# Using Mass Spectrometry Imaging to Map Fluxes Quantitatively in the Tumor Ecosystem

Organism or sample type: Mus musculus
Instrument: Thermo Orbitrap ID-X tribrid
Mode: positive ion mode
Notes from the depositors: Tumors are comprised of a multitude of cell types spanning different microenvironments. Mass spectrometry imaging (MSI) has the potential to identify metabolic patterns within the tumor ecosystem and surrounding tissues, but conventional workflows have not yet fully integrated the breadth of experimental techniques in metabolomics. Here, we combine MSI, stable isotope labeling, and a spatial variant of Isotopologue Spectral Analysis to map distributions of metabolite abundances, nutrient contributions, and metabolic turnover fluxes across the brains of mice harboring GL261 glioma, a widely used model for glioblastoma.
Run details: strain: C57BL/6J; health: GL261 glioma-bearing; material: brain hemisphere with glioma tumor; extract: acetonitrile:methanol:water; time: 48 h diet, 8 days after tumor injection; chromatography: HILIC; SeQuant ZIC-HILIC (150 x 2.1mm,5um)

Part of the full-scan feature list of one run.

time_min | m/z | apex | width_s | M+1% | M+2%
5.08 | 103.131 | 5.7e3 | 21 | - | -
5.08 | 216.123 | 4.1e3 | 13 | - | -
5.08 | 80.037 | 3.3e3 | 27 | - | -
5.11 | 73.075 | 6.8e4 | 8 | - | -
5.11 | 219.019 | 3.7e4 | 11 | - | -
5.11 | 98.984 | 3.0e4 | 8 | - | -
5.11 | 269.040 | 1.6e4 | 9 | - | -
5.11 | 116.063 | 1.5e4 | 9 | - | -
5.11 | 132.056 | 1.3e4 | 19 | - | -
5.11 | 275.060 | 1.3e4 | 9 | - | -
5.11 | 251.071 | 1.1e4 | 9 | - | -
5.11 | 116.060 | 1.1e4 | 13 | - | -
5.11 | 116.078 | 9.9e3 | 13 | - | -
5.11 | 154.062 | 9.6e3 | 15 | - | -
5.11 | 362.121 | 7.1e3 | 8 | - | -
5.11 | 116.081 | 6.3e3 | 13 | - | -
5.11 | 82.048 | 6.0e3 | 17 | - | -
5.11 | 116.086 | 5.6e3 | 9 | - | -
5.11 | 116.058 | 5.4e3 | 11 | - | -
5.11 | 75.010 | 5.3e3 | 15 | - | -
5.11 | 116.446 | 4.6e3 | 11 | - | -
5.15 | 247.058 | 3.3e4 | 11 | - | -
5.15 | 153.060 | 2.6e4 | 8 | - | -
5.15 | 368.141 | 1.1e4 | 8 | - | -
5.15 | 123.080 | 7.9e3 | 19 | - | -
5.15 | 365.131 | 7.1e3 | 9 | - | -
5.18 | 98.984 | 5.6e4 | 8 | - | -
5.18 | 250.068 | 3.3e4 | 9 | - | -
5.18 | 253.078 | 3.0e4 | 11 | - | -
5.18 | 272.050 | 1.1e4 | 9 | - | -
5.18 | 252.074 | 8.5e3 | 8 | - | -
5.18 | 173.021 | 7.6e3 | 8 | - | -
5.18 | 152.071 | 6.5e3 | 19 | - | -
5.18 | 150.055 | 3.6e3 | 11 | - | -
5.21 | 419.139 | 3.2e4 | 15 | 27 | -
5.21 | 100.076 | 2.0e4 | 9 | - | -
5.21 | 95.060 | 1.8e4 | 11 | - | -
5.21 | 201.016 | 1.6e4 | 9 | - | -
5.21 | 276.138 | 9.6e3 | 8 | - | -
5.21 | 83.060 | 9.2e3 | 13 | - | -
5.24 | 102.128 | 7.6e4 | 69 | - | -
5.24 | 284.099 | 7.4e4 | 11 | - | -
5.24 | 146.081 | 7.3e4 | 9 | - | -
5.24 | 155.067 | 3.0e4 | 9 | - | -
5.24 | 190.144 | 2.8e4 | 13 | - | -
5.24 | 202.180 | 2.1e4 | 102 | - | -
5.24 | 132.102 | 1.9e4 | 23 | - | -
5.24 | 204.123 | 1.8e4 | 21 | - | -
5.24 | 286.106 | 1.7e4 | 8 | - | -
5.24 | 287.109 | 1.6e4 | 9 | - | -
5.24 | 311.097 | 1.3e4 | 9 | - | -
5.24 | 291.122 | 1.1e4 | 8 | - | -
5.24 | 204.026 | 8.9e3 | 8 | - | -
5.24 | 156.070 | 8.6e3 | 8 | - | -
5.24 | 307.084 | 8.6e3 | 8 | - | -
5.24 | 277.142 | 6.6e3 | 8 | - | -
5.27 | 212.092 | 6.8e4 | 21 | - | -
5.27 | 144.980 | 5.1e4 | 19 | - | -
5.27 | 163.108 | 4.5e4 | 17 | - | -
5.27 | 289.116 | 3.4e4 | 9 | - | -
5.27 | 95.060 | 3.0e4 | 6 | - | -
5.27 | 229.155 | 2.9e4 | 11 | - | -
5.27 | 285.102 | 2.5e4 | 9 | - | -
5.27 | 174.033 | 2.3e4 | 9 | - | -
5.27 | 290.119 | 1.5e4 | 9 | - | -
5.27 | 143.082 | 1.3e4 | 9 | - | -
5.27 | 109.076 | 1.3e4 | 8 | - | -
5.27 | 123.080 | 1.1e4 | 9 | - | -
5.27 | 86.096 | 8.7e3 | 9 | - | -
5.27 | 125.071 | 5.7e3 | 21 | - | -
5.30 | 123.055 | 4.7e4 | 21 | - | -
5.30 | 84.081 | 4.3e4 | 9 | - | -
5.30 | 80.049 | 3.3e4 | 15 | - | -
5.30 | 263.132 | 2.6e4 | 11 | - | -
5.34 | 162.103 | 6.6e4 | 11 | - | -
5.34 | 136.062 | 3.5e4 | 23 | - | -
5.34 | 162.125 | 3.3e4 | 13 | - | -
5.34 | 262.128 | 2.9e4 | 9 | - | -
5.34 | 162.086 | 1.7e4 | 17 | - | -
5.37 | 146.116 | 7.0e4 | 7 | - | -
5.37 | 234.077 | 5.9e4 | 55 | - | -
5.37 | 123.043 | 3.9e4 | 17 | - | -
5.37 | 190.107 | 3.7e4 | 24 | - | -
5.37 | 165.052 | 3.5e4 | 17 | - | -
5.37 | 102.090 | 3.4e4 | 9 | - | -
5.37 | 104.037 | 3.3e4 | 15 | - | -
5.37 | 130.159 | 2.9e4 | 38 | - | -
5.37 | 147.043 | 2.8e4 | 17 | - | -
5.37 | 189.121 | 2.3e4 | 11 | - | -
5.37 | 235.913 | 2.0e4 | 62 | - | -
5.37 | 162.731 | 1.7e4 | 7 | - | -
5.40 | 350.121 | 6.5e4 | 15 | - | -
5.40 | 247.165 | 5.5e4 | 9 | - | -
5.40 | 85.028 | 4.8e4 | 9 | - | -
5.40 | 105.045 | 4.3e4 | 23 | - | -
5.40 | 116.143 | 3.4e4 | 21 | - | -
5.40 | 138.091 | 3.3e4 | 21 | - | -
5.40 | 88.112 | 3.1e4 | 19 | - | -
5.40 | 137.060 | 2.9e4 | 7 | - | -
5.40 | 797.250 | 2.8e4 | 13 | 64 | -
5.40 | 226.045 | 2.8e4 | 13 | - | -
5.40 | 109.065 | 2.7e4 | 7 | - | -
5.40 | 172.116 | 2.5e4 | 15 | - | -
5.40 | 393.831 | 2.4e4 | 23 | - | -
5.40 | 760.585 | 2.3e4 | 13 | - | -
5.40 | 106.065 | 2.2e4 | 11 | - | -
5.40 | 112.051 | 1.9e4 | 17 | - | -
5.40 | 132.056 | 1.9e4 | 19 | - | -
5.40 | 198.124 | 1.8e4 | 13 | - | -
5.40 | 203.085 | 1.6e4 | 78 | - | -
5.40 | 90.091 | 1.5e4 | 21 | - | -
5.43 | 119.048 | 4.7e4 | 13 | - | -
5.43 | 95.048 | 3.7e4 | 17 | - | -
5.43 | 162.096 | 3.5e4 | 11 | - | -
5.43 | 103.038 | 3.0e4 | 11 | - | -
5.46 | 292.103 | 6.8e4 | 15 | 25 | -
5.46 | 87.044 | 4.3e4 | 9 | - | -
5.46 | 277.102 | 4.1e4 | 11 | - | -
5.46 | 313.123 | 3.5e4 | 11 | - | -
5.46 | 295.113 | 2.7e4 | 11 | - | -
5.46 | 158.154 | 2.6e4 | 23 | - | -
5.46 | 161.130 | 2.5e4 | 7 | - | -
5.46 | 123.964 | 2.4e4 | 19 | - | -
5.46 | 166.109 | 2.0e4 | 6 | - | -
5.46 | 86.060 | 1.6e4 | 23 | - | -
5.49 | 121.966 | 5.4e4 | 47 | - | -
5.52 | 166.053 | 5.6e4 | 11 | - | -
5.52 | 393.330 | 2.9e4 | 51 | - | -
5.52 | 285.129 | 1.2e4 | 9 | - | -
5.52 | 137.045 | 1.0e4 | 15 | - | -
5.55 | 190.107 | 3.1e4 | 27 | - | -
5.55 | 233.915 | 2.0e4 | 62 | - | -
5.55 | 148.060 | 1.5e4 | 25 | - | -
5.55 | 444.405 | 1.5e4 | 36 | - | -
5.55 | 260.074 | 1.4e4 | 19 | - | -
5.55 | 123.080 | 8.9e3 | 9 | - | -
5.55 | 162.008 | 5.2e3 | 9 | - | -
5.55 | 352.117 | 4.7e3 | 11 | - | -
5.55 | 118.122 | 3.5e3 | 11 | - | -
5.58 | 239.139 | 3.5e4 | 46 | - | -
5.58 | 80.049 | 3.1e4 | 13 | - | -
5.58 | 217.155 | 1.8e4 | 15 | - | -
5.58 | 211.088 | 1.4e4 | 11 | - | -
5.58 | 189.123 | 1.4e4 | 17 | - | -
5.58 | 103.955 | 1.3e4 | 9 | - | -
5.58 | 145.986 | 1.2e4 | 25 | - | -
5.58 | 86.096 | 9.9e3 | 9 | - | -
5.58 | 176.092 | 9.0e3 | 8 | - | -
5.58 | 206.154 | 6.6e3 | 23 | - | -
5.58 | 194.117 | 6.5e3 | 23 | - | -
5.58 | 261.058 | 6.2e3 | 15 | - | -
5.58 | 199.180 | 6.0e3 | 27 | - | -
5.58 | 84.044 | 5.9e3 | 8 | - | -
5.58 | 651.567 | 5.0e3 | 17 | - | -
5.58 | 227.103 | 3.6e3 | 17 | - | -
5.62 | 100.076 | 2.0e4 | 11 | - | -
5.62 | 205.068 | 1.8e4 | 11 | - | -
5.62 | 114.091 | 1.5e4 | 29 | - | -
5.62 | 198.074 | 1.3e4 | 19 | - | -
5.62 | 206.072 | 1.1e4 | 8 | - | -
5.62 | 208.078 | 1.1e4 | 10 | - | -
5.62 | 86.060 | 1.1e4 | 8 | - | -
5.62 | 246.145 | 9.3e3 | 10 | - | -
5.62 | 207.075 | 8.2e3 | 9 | - | -
5.62 | 200.128 | 4.9e3 | 8 | - | -
5.62 | 530.442 | 4.9e3 | 8 | - | -
5.62 | 271.092 | 4.4e3 | 11 | - | -
5.62 | 126.055 | 3.7e3 | 17 | - | -
5.65 | 105.045 | 3.9e4 | 39 | - | -
5.65 | 104.037 | 3.3e4 | 37 | - | -
5.65 | 93.040 | 2.5e4 | 37 | - | -
5.65 | 189.087 | 1.6e4 | 13 | - | -
5.65 | 156.102 | 7.6e3 | 15 | - | -
5.65 | 191.094 | 7.2e3 | 10 | - | -
5.65 | 371.113 | 6.7e3 | 8 | - | -
5.65 | 248.152 | 6.6e3 | 10 | - | -
5.65 | 111.055 | 4.8e3 | 11 | - | -
5.65 | 143.082 | 4.2e3 | 15 | - | -
5.68 | 137.046 | 6.2e4 | 12 | 18 | 13
5.68 | 175.105 | 2.3e4 | 13 | - | -
5.68 | 112.051 | 1.8e4 | 19 | - | -
5.68 | 132.065 | 1.4e4 | 8 | - | -
5.68 | 277.089 | 1.1e4 | 13 | - | -
5.68 | 70.065 | 1.0e4 | 11 | - | -
5.68 | 437.161 | 8.4e3 | 12 | 36 | -
5.68 | 190.090 | 8.1e3 | 10 | - | -
5.68 | 103.075 | 7.9e3 | 25 | - | -
5.68 | 72.081 | 7.9e3 | 17 | - | -
5.68 | 436.157 | 7.3e3 | 10 | - | -
5.68 | 138.055 | 6.1e3 | 11 | - | -
5.68 | 99.055 | 5.6e3 | 21 | - | -
5.68 | 434.151 | 3.9e3 | 10 | - | -
5.68 | 113.071 | 3.9e3 | 17 | - | -
5.68 | 109.076 | 3.8e3 | 8 | - | -
5.68 | 226.101 | 3.5e3 | 10 | - | -
5.68 | 433.148 | 3.4e3 | 12 | - | -
5.68 | 170.117 | 3.2e3 | 10 | - | -
5.71 | 292.141 | 8.3e4 | 12 | - | -
5.71 | 291.138 | 6.7e4 | 12 | - | -
5.71 | 265.085 | 5.5e4 | 10 | - | -
5.71 | 293.145 | 5.1e4 | 12 | - | -
5.71 | 267.092 | 4.9e4 | 10 | - | -
5.71 | 294.148 | 3.8e4 | 12 | - | -
5.71 | 365.174 | 2.4e4 | 13 | 27 | -
5.71 | 295.151 | 2.3e4 | 12 | 30 | -
5.71 | 266.089 | 1.8e4 | 13 | - | -
5.71 | 112.076 | 1.7e4 | 10 | - | -
5.71 | 313.108 | 1.3e4 | 29 | - | -
5.71 | 313.120 | 1.1e4 | 8 | - | -
5.71 | 176.127 | 9.9e3 | 8 | - | -
5.71 | 152.070 | 9.6e3 | 17 | - | -
5.71 | 213.073 | 9.3e3 | 13 | - | -
5.71 | 130.050 | 8.2e3 | 13 | - | -
5.71 | 269.098 | 8.0e3 | 10 | - | -
5.71 | 103.956 | 7.9e3 | 17 | - | -
5.71 | 391.961 | 7.2e3 | 17 | - | -
5.71 | 474.894 | 7.0e3 | 17 | - | -
5.71 | 223.091 | 6.3e3 | 10 | - | -
5.71 | 314.111 | 5.9e3 | 27 | - | -
5.71 | 124.087 | 5.5e3 | 21 | - | -
5.71 | 382.877 | 5.4e3 | 12 | - | -
5.71 | 210.133 | 5.4e3 | 17 | - | -
5.71 | 197.089 | 5.2e3 | 8 | - | -
5.71 | 431.141 | 5.2e3 | 10 | - | -
5.71 | 222.088 | 4.9e3 | 10 | - | -
5.71 | 222.149 | 4.8e3 | 19 | - | -
5.71 | 547.916 | 4.8e3 | 17 | - | -
5.71 | 193.133 | 4.7e3 | 25 | - | -
5.71 | 439.168 | 4.6e3 | 10 | - | -
5.71 | 442.178 | 4.5e3 | 10 | - | -
5.71 | 287.067 | 4.4e3 | 10 | - | -
5.71 | 394.332 | 4.4e3 | 17 | - | -
5.71 | 315.127 | 4.1e3 | 12 | - | -
5.71 | 691.598 | 3.6e3 | 13 | - | -
5.71 | 316.130 | 3.5e3 | 8 | - | -
5.71 | 276.155 | 3.5e3 | 12 | - | -
5.71 | 82.065 | 3.3e3 | 17 | - | -
5.71 | 127.123 | 3.3e3 | 10 | - | -
5.71 | 124.076 | 3.2e3 | 17 | - | -
5.71 | 77.013 | 3.0e3 | 15 | - | -
5.71 | 133.060 | 2.9e3 | 15 | - | -
5.71 | 158.081 | 2.8e3 | 10 | - | -
5.71 | 147.080 | 2.8e3 | 15 | - | -
5.74 | 117.066 | 3.2e4 | 13 | - | -
5.74 | 268.095 | 2.1e4 | 12 | - | -
5.74 | 469.938 | 1.1e4 | 19 | 39 | -
5.74 | 270.102 | 9.7e3 | 10 | - | -
5.74 | 574.095 | 7.2e3 | 8 | - | -
5.74 | 126.066 | 6.2e3 | 15 | - | -
5.74 | 314.123 | 5.8e3 | 12 | - | -
5.74 | 220.058 | 4.7e3 | 12 | - | -
5.74 | 154.134 | 4.6e3 | 17 | - | -
5.74 | 128.953 | 3.7e3 | 13 | - | -
5.74 | 235.080 | 3.3e3 | 15 | - | -
5.78 | 127.073 | 4.3e4 | 17 | - | -
5.78 | 130.159 | 2.0e4 | 32 | - | -
5.78 | 84.081 | 1.4e4 | 13 | - | -
5.78 | 259.045 | 1.3e4 | 12 | - | -
5.78 | 665.583 | 1.1e4 | 34 | - | -
5.78 | 83.060 | 8.3e3 | 15 | - | -
5.78 | 579.111 | 6.7e3 | 10 | - | -
5.78 | 118.069 | 6.0e3 | 10 | - | -
5.78 | 224.095 | 5.7e3 | 10 | - | -
5.78 | 193.143 | 4.2e3 | 25 | - | -
5.78 | 117.064 | 4.1e3 | 12 | - | -
5.78 | 315.114 | 3.9e3 | 17 | - | -
5.78 | 205.145 | 3.6e3 | 8 | - | -
5.78 | 97.065 | 3.2e3 | 17 | - | -
5.81 | 120.065 | 4.0e4 | 8 | - | -
5.81 | 90.055 | 3.5e4 | 10 | - | -
5.81 | 229.118 | 3.3e4 | 47 | - | -
5.81 | 365.113 | 2.6e4 | 12 | - | -
5.81 | 176.128 | 2.2e4 | 10 | - | -
5.81 | 370.129 | 2.2e4 | 10 | - | -
5.81 | 367.119 | 2.1e4 | 10 | - | -
5.81 | 368.123 | 2.0e4 | 12 | - | -
5.81 | 369.126 | 1.9e4 | 12 | - | -
5.81 | 366.116 | 1.3e4 | 12 | - | -
5.81 | 371.133 | 1.2e4 | 8 | - | -
5.81 | 286.140 | 1.1e4 | 15 | - | -
5.81 | 203.139 | 1.1e4 | 23 | - | -
5.81 | 199.079 | 1.1e4 | 8 | - | -
5.81 | 247.129 | 1.0e4 | 8 | - | -
5.81 | 145.133 | 9.1e3 | 21 | - | -
5.81 | 268.090 | 8.1e3 | 13 | - | -
5.81 | 138.055 | 8.1e3 | 12 | - | -
5.81 | 86.096 | 8.0e3 | 19 | - | -
5.81 | 265.080 | 7.6e3 | 15 | - | -
5.81 | 266.084 | 6.9e3 | 15 | - | -
5.81 | 267.087 | 6.3e3 | 15 | - | -
5.81 | 372.136 | 6.2e3 | 8 | - | -
5.81 | 132.076 | 6.2e3 | 8 | - | -
5.81 | 90.021 | 4.6e3 | 13 | - | -
5.81 | 125.071 | 4.5e3 | 23 | - | -
5.81 | 170.118 | 4.3e3 | 13 | - | -
5.81 | 210.107 | 4.1e3 | 10 | - | -
5.81 | 234.073 | 3.8e3 | 15 | - | -
5.81 | 312.155 | 3.3e3 | 8 | - | -
5.84 | 406.132 | 4.1e4 | 10 | 15 | -
5.84 | 136.062 | 3.2e4 | 23 | - | -
5.84 | 86.060 | 2.6e4 | 17 | - | -
5.84 | 88.112 | 2.4e4 | 39 | - | -
5.84 | 271.101 | 2.0e4 | 10 | - | -
5.84 | 412.152 | 1.3e4 | 10 | 37 | -
5.84 | 204.087 | 1.2e4 | 10 | - | -
5.84 | 415.162 | 1.0e4 | 8 | - | -
5.84 | 418.172 | 9.5e3 | 12 | - | -
5.84 | 269.094 | 9.4e3 | 12 | - | -
5.84 | 226.180 | 7.2e3 | 27 | - | -
5.84 | 131.118 | 7.2e3 | 19 | - | -
5.84 | 396.190 | 6.8e3 | 10 | - | -
5.84 | 414.159 | 6.5e3 | 12 | - | -
5.84 | 417.169 | 6.3e3 | 8 | - | -
5.84 | 74.096 | 6.3e3 | 21 | - | -
5.84 | 420.179 | 5.4e3 | 8 | - | -
5.84 | 309.094 | 5.3e3 | 17 | - | -
5.84 | 601.233 | 5.3e3 | 8 | - | -
5.84 | 264.077 | 5.2e3 | 10 | - | -
5.84 | 270.097 | 5.0e3 | 13 | - | -
5.84 | 456.883 | 4.8e3 | 17 | - | -
5.84 | 393.180 | 4.6e3 | 8 | - | -
5.84 | 411.149 | 4.6e3 | 8 | - | -
5.84 | 409.142 | 4.6e3 | 8 | - | -
5.84 | 410.145 | 4.5e3 | 8 | - | -
5.84 | 263.074 | 4.5e3 | 10 | - | -
5.84 | 223.101 | 4.1e3 | 8 | - | -
5.84 | 400.244 | 4.0e3 | 23 | - | -
5.84 | 419.123 | 4.0e3 | 8 | - | -
5.87 | 389.143 | 3.3e4 | 10 | - | -
5.87 | 188.103 | 2.8e4 | 10 | - | -
5.87 | 388.139 | 2.8e4 | 11 | - | -
5.87 | 384.150 | 1.7e4 | 11 | - | -
5.87 | 126.066 | 1.6e4 | 11 | - | -
5.87 | 222.097 | 1.5e4 | 12 | - | -
5.87 | 168.077 | 1.4e4 | 8 | - | -
5.87 | 106.053 | 8.8e3 | 12 | - | -
5.87 | 123.080 | 8.2e3 | 19 | - | -
5.87 | 416.165 | 7.7e3 | 8 | - | -
5.87 | 390.170 | 6.9e3 | 10 | - | -
5.87 | 394.159 | 6.9e3 | 11 | - | -
5.87 | 228.117 | 6.8e3 | 10 | - | -
5.87 | 366.139 | 5.8e3 | 10 | - | -
5.87 | 171.076 | 5.2e3 | 10 | - | -
5.87 | 168.065 | 3.1e3 | 19 | - | -
5.87 | 332.185 | 3.1e3 | 19 | - | -
5.90 | 74.059 | 8.1e4 | 6 | - | -
5.90 | 390.146 | 7.5e4 | 10 | - | -
5.90 | 391.149 | 3.4e4 | 11 | - | -
5.90 | 392.153 | 2.5e4 | 10 | - | -
5.90 | 103.058 | 1.4e4 | 8 | - | -
5.90 | 393.156 | 1.4e4 | 11 | - | -
5.90 | 274.187 | 7.4e3 | 10 | - | -
5.90 | 83.060 | 7.0e3 | 11 | - | -
5.90 | 111.055 | 5.8e3 | 15 | - | -
5.90 | 186.076 | 4.7e3 | 15 | - | -
5.90 | 216.086 | 4.0e3 | 10 | - | -
5.94 | 238.130 | 6.0e4 | 11 | - | -
5.94 | 233.113 | 5.0e4 | 11 | - | -
5.94 | 237.127 | 4.1e4 | 11 | - | -
5.94 | 236.123 | 3.8e4 | 11 | - | -
5.94 | 235.120 | 2.3e4 | 11 | - | -
5.94 | 735.235 | 1.8e4 | 8 | 44 | -
5.94 | 84.044 | 1.6e4 | 15 | - | -
5.94 | 234.117 | 1.6e4 | 11 | - | -
5.94 | 170.057 | 1.3e4 | 9 | - | -
5.94 | 203.086 | 1.3e4 | 7 | - | -
5.94 | 206.048 | 1.0e4 | 13 | - | -
5.94 | 246.181 | 5.2e3 | 8 | - | -
5.94 | 172.097 | 2.9e3 | 21 | - | -
5.97 | 773.078 | 3.4e4 | 14 | - | -
5.97 | 523.048 | 2.4e4 | 11 | - | -
5.97 | 252.144 | 2.3e4 | 9 | - | -
5.97 | 112.051 | 1.4e4 | 9 | - | -
5.97 | 170.092 | 1.3e4 | 28 | - | -
6.00 | 194.085 | 5.2e4 | 15 | - | -
6.00 | 121.063 | 1.6e4 | 7 | - | -
6.00 | 97.076 | 1.1e4 | 7 | - | -
6.03 | 174.087 | 6.7e4 | 11 | - | -
6.03 | 745.140 | 6.5e4 | 9 | - | -
6.03 | 108.010 | 6.1e4 | 9 | - | -
6.03 | 426.048 | 5.0e4 | 11 | - | -
6.03 | 565.179 | 3.4e4 | 7 | - | -
6.03 | 563.172 | 2.8e4 | 7 | - | -
6.03 | 497.105 | 2.8e4 | 7 | - | -
6.03 | 144.066 | 2.4e4 | 9 | - | -
6.03 | 175.091 | 2.2e4 | 5 | - | -
6.03 | 370.095 | 2.1e4 | 9 | - | -
6.03 | 566.182 | 2.1e4 | 7 | - | -
6.03 | 562.168 | 2.0e4 | 5 | - | -
6.03 | 430.061 | 1.8e4 | 5 | - | -
6.03 | 103.131 | 9.1e3 | 23 | - | -
6.06 | 603.117 | 5.7e4 | 9 | - | -
6.06 | 148.004 | 5.6e4 | 18 | - | -
6.06 | 564.175 | 4.6e4 | 7 | - | -
6.06 | 728.131 | 4.4e4 | 9 | 55 | -
6.06 | 473.085 | 4.1e4 | 10 | - | -
6.06 | 870.154 | 3.1e4 | 9 | - | -
6.06 | 876.110 | 3.0e4 | 7 | - | -
6.06 | 191.103 | 2.7e4 | 7 | - | -
6.06 | 398.033 | 2.6e4 | 14 | - | -
